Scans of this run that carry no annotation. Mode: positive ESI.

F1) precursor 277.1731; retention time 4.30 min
97.0651[8]
107.0470[4]
111.0785[6]
121.1005[25]
123.0792[17]
135.1137[5]
139.1087[13]
167.1056[8]
173.1333[10]
203.1458[5]
213.1666[25]
231.1735[100]
232.1789[13]
259.1671[11]

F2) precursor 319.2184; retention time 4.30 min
127.1101[26]
161.1202[22]
181.1628[35]
193.1256[25]
203.1753[30]
227.1544[23]
231.1711[23]
245.1636[31]
257.1924[32]
259.1629[26]
277.1770[32]
283.1916[100]
301.2155[89]
302.2091[39]

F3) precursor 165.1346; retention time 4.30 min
82.0616[24]
93.0688[15]
96.0797[26]
111.1164[71]
122.0206[12]
122.0614[9]
127.9812[8]
138.1261[100]
147.0759[10]
165.1380[37]

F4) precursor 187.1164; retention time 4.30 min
114.9302[88]
127.0918[94]
145.9298[65]
147.1002[100]
163.1139[77]

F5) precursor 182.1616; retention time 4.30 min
137.1363[35]
138.9989[43]
139.0393[100]
144.9879[32]
155.1234[21]
157.9718[29]
159.9744[34]
165.1246[32]

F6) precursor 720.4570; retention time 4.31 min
124.0791[97]
133.0844[63]
236.1503[85]
283.1117[76]
288.1594[87]
363.1788[96]
368.1516[100]
443.2401[60]
463.2697[92]
515.2341[60]
552.2031[94]
699.3303[71]
712.7171[66]
717.7593[64]

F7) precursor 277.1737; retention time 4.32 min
139.1123[16]
149.0933[55]
161.1008[24]
161.1329[13]
165.0687[16]
174.1138[12]
174.1390[12]
207.1409[18]
213.1678[20]
215.1845[18]
231.1746[100]
259.1676[51]
260.1780[18]
275.1650[83]

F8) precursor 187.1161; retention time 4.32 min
97.0997[83]
99.0599[93]
110.9833[88]
112.0845[100]
143.0823[63]
163.1038[43]
163.9581[86]
169.1603[87]
181.9498[80]

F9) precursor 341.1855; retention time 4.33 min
174.0776[42]
197.0474[45]
215.0648[47]
241.1628[61]
255.2125[30]
275.2005[30]
298.1524[37]
299.1286[31]
299.1648[100]
323.0965[27]
339.2768[44]

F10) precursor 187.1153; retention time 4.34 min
127.0900[20]
127.1098[25]
128.9498[3]
145.1047[49]
158.1174[21]
163.1116[100]
163.9454[30]
165.0650[14]
169.1016[24]
169.1226[20]
181.1301[33]

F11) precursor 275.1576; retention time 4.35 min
121.0607[37]
147.0811[41]
172.1189[38]
173.0990[73]
176.1325[42]
183.0604[68]
201.1254[39]
205.0726[53]
211.9863[43]
213.1584[65]
229.1024[65]
229.1564[100]
238.1475[38]
247.1325[47]

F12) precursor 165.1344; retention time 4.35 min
96.0760[21]
111.1192[32]
138.1236[100]
139.1147[23]

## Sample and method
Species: Homo sapiens
Mass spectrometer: maXis
Preparation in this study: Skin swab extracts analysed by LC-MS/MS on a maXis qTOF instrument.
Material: skin swab extract
Title: skin swabs
Accession: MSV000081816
